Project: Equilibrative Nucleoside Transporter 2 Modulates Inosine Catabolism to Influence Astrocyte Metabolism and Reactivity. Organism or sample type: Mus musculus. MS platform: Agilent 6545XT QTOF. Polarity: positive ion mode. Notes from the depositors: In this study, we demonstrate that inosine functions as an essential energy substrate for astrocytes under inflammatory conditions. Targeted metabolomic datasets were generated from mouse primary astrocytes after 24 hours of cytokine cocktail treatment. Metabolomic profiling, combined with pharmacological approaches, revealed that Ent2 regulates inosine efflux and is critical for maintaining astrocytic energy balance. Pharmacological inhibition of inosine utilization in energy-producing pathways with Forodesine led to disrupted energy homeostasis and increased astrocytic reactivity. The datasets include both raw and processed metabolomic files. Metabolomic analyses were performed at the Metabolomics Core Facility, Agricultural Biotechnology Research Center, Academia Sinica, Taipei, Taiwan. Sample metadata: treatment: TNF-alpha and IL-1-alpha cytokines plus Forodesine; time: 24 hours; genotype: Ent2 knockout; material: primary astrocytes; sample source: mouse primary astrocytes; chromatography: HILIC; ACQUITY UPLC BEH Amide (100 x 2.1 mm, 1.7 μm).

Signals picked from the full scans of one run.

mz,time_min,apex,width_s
121.102,3.17,4.8e2,9
149.024,3.17,4.2e2,18
217.118,3.17,3.6e2,4
156.077,3.17,3.3e2,3
126.102,3.17,3.0e2,2
110.096,3.18,9.1e2,21
147.077,3.18,6.9e2,6
202.180,3.18,5.5e2,20
127.075,3.18,5.2e2,6
143.019,3.18,4.9e2,10
152.071,3.18,4.5e2,9
114.066,3.18,4.2e2,9
82.914,3.18,3.9e2,19
129.066,3.18,3.8e2,3
205.060,3.18,3.5e2,5
169.089,3.19,4.3e2,6
79.054,3.19,3.9e2,6
335.106,3.20,1.4e3,5
194.116,3.20,1.0e3,12
222.113,3.20,7.6e2,20
189.086,3.20,5.0e2,5
105.954,3.20,4.5e2,19
91.054,3.20,4.0e2,10
122.096,3.20,3.8e2,10
109.064,3.20,3.7e2,3
160.039,3.20,3.6e2,3
182.082,3.20,2.6e2,5
103.955,3.21,1.2e3,11
123.081,3.21,1.0e3,9
97.065,3.21,1.0e3,10
236.149,3.21,9.9e2,6
103.086,3.21,6.7e2,9
261.174,3.21,5.1e2,20
139.051,3.21,5.1e2,11
421.328,3.21,4.4e2,8
246.138,3.21,4.0e2,6
250.891,3.21,3.4e2,4
359.123,3.21,3.3e2,3
427.377,3.21,3.0e2,5
237.194,3.21,2.9e2,4
74.060,3.21,2.6e2,3
187.108,3.22,1.0e3,4
82.065,3.22,6.5e2,12
99.044,3.22,5.4e2,12
223.977,3.22,5.4e2,9
262.981,3.22,4.0e2,6
109.101,3.22,4.0e2,9
241.154,3.22,1.5e3,22
83.060,3.22,1.2e3,21
122.081,3.22,1.0e3,10
268.091,3.22,9.1e2,4
95.086,3.22,6.2e2,12
167.107,3.22,6.0e2,10
81.070,3.22,5.8e2,11
113.060,3.22,5.1e2,2
115.076,3.22,5.0e2,10
119.088,3.22,4.0e2,11
125.107,3.23,1.3e3,22
127.051,3.23,6.9e2,4
201.102,3.23,5.3e2,10
128.071,3.23,4.4e2,10
125.071,3.23,4.4e2,11
320.163,3.23,4.0e2,3
183.103,3.23,3.9e2,5
229.082,3.23,3.7e2,3
153.138,3.23,3.6e2,19
155.070,3.23,3.5e2,3
71.069,3.23,3.1e2,4
214.155,3.24,1.1e3,4
138.071,3.24,1.1e3,5
130.159,3.24,6.7e2,12
100.040,3.24,6.7e2,7
136.062,3.24,2.7e2,4
198.197,3.25,1.0e3,21
75.092,3.25,9.0e2,13
169.097,3.25,5.0e2,2
124.086,3.25,4.2e2,10
298.813,3.26,1.3e3,2
162.899,3.26,4.5e2,2
354.779,3.27,8.4e2,2
316.785,3.27,1.3e3,2
372.751,3.27,1.2e3,2
428.794,3.29,1.5e3,3
510.740,3.29,1.5e3,2
512.737,3.29,1.0e3,2
191.982,3.29,9.7e2,1
610.714,3.29,9.7e2,2
414.761,3.29,9.0e2,2
332.817,3.29,5.9e2,2
624.748,3.30,1.1e3,3
180.872,3.30,9.8e2,4
528.770,3.30,9.6e2,3
316.919,3.30,7.0e2,3
626.747,3.30,6.2e2,2
218.943,3.30,3.8e2,2
472.804,3.31,1.5e3,5
804.670,3.31,1.4e3,4
706.694,3.31,1.3e3,3
904.643,3.31,1.2e3,3
292.882,3.31,8.3e2,5
756.679,3.31,7.3e2,2
586.811,3.31,6.3e2,5
854.655,3.31,5.9e2,2
855.654,3.31,5.3e2,2
1000.624,3.31,4.9e2,4
388.860,3.31,4.7e2,4
952.632,3.31,4.3e2,2
1004.609,3.31,4.1e2,2
724.723,3.31,3.8e2,2
474.801,3.31,3.5e2,4
735.714,3.31,3.0e2,3
584.813,3.32,1.2e3,5
1100.596,3.32,1.2e3,3
768.728,3.32,9.7e2,6
1002.619,3.32,9.1e2,3
902.645,3.32,8.6e2,3
1098.600,3.32,7.5e2,4
488.834,3.32,6.8e2,5
784.701,3.32,6.3e2,3
785.701,3.32,6.2e2,3
722.724,3.32,6.0e2,3
884.677,3.32,4.9e2,3
834.690,3.32,4.8e2,3
953.630,3.32,4.5e2,3
572.777,3.32,4.3e2,5
918.677,3.32,3.8e2,2
866.706,3.32,8.6e2,5
932.666,3.32,5.9e2,4
883.678,3.32,5.4e2,4
736.713,3.32,4.7e2,3
833.690,3.32,3.9e2,3
140.937,3.32,3.9e2,18
1148.585,3.32,3.2e2,2
1079.633,3.32,2.6e2,3
964.682,3.33,1.0e3,8
912.698,3.33,5.5e2,7
981.655,3.33,5.3e2,4
1198.573,3.33,4.5e2,3
882.679,3.33,3.8e2,4
931.669,3.33,3.6e2,4
1080.629,3.33,3.2e2,3
1050.610,3.33,2.9e2,2
336.891,3.34,1.4e3,24
1030.644,3.34,4.0e2,2
1010.677,3.34,3.9e2,7
1129.623,3.34,2.8e2,3
914.199,3.34,2.7e2,3
1156.643,3.35,1.4e3,9
238.914,3.35,8.4e2,19
1256.616,3.35,5.8e2,14
825.777,3.35,5.6e2,22
911.701,3.35,4.0e2,6
434.867,3.35,4.0e2,15
814.721,3.35,3.7e2,6
1108.652,3.35,3.4e2,4
823.779,3.36,8.4e2,22
913.698,3.36,5.1e2,7
980.657,3.36,2.4e2,3
531.848,3.37,1.3e3,22
826.773,3.37,1.0e3,21
1354.591,3.37,3.8e2,6
1258.612,3.37,2.7e2,6
1128.621,3.37,2.7e2,3
725.803,3.38,8.6e2,21
1254.618,3.38,4.7e2,16
924.750,3.39,9.0e2,21
1117.706,3.39,5.6e2,20
1138.672,3.40,3.5e2,6
632.820,3.41,3.6e2,11
631.823,3.41,3.5e2,17
1452.570,3.41,3.5e2,11
1118.705,3.42,1.2e3,21
1021.729,3.44,4.7e2,20
1022.727,3.47,6.3e2,21
923.754,3.47,5.4e2,22
1214.682,3.47,5.1e2,20
1216.681,3.49,6.5e2,20
1116.706,3.50,1.2e3,20
1137.671,3.51,2.7e2,3
1120.703,3.53,4.8e2,20
1217.682,3.53,2.7e2,7
1167.693,3.54,3.1e2,12
1215.683,3.57,3.3e2,15
1062.661,3.57,2.4e2,4
1166.693,3.62,3.6e2,14
1314.657,3.65,3.6e2,14
1412.634,3.65,3.5e2,15
140.937,3.67,2.7e2,5
944.713,3.70,3.0e2,2
710.825,3.71,8.8e2,5
611.852,3.71,6.1e2,5
1004.753,3.71,6.0e2,5
650.784,3.71,3.4e2,4
1102.729,3.72,4.0e2,5
904.779,3.72,1.2e3,6
1100.731,3.73,4.1e2,4
1002.755,3.74,8.1e2,5
988.779,3.74,4.2e2,3
1084.759,3.74,3.8e2,2
790.829,3.76,1.4e3,2
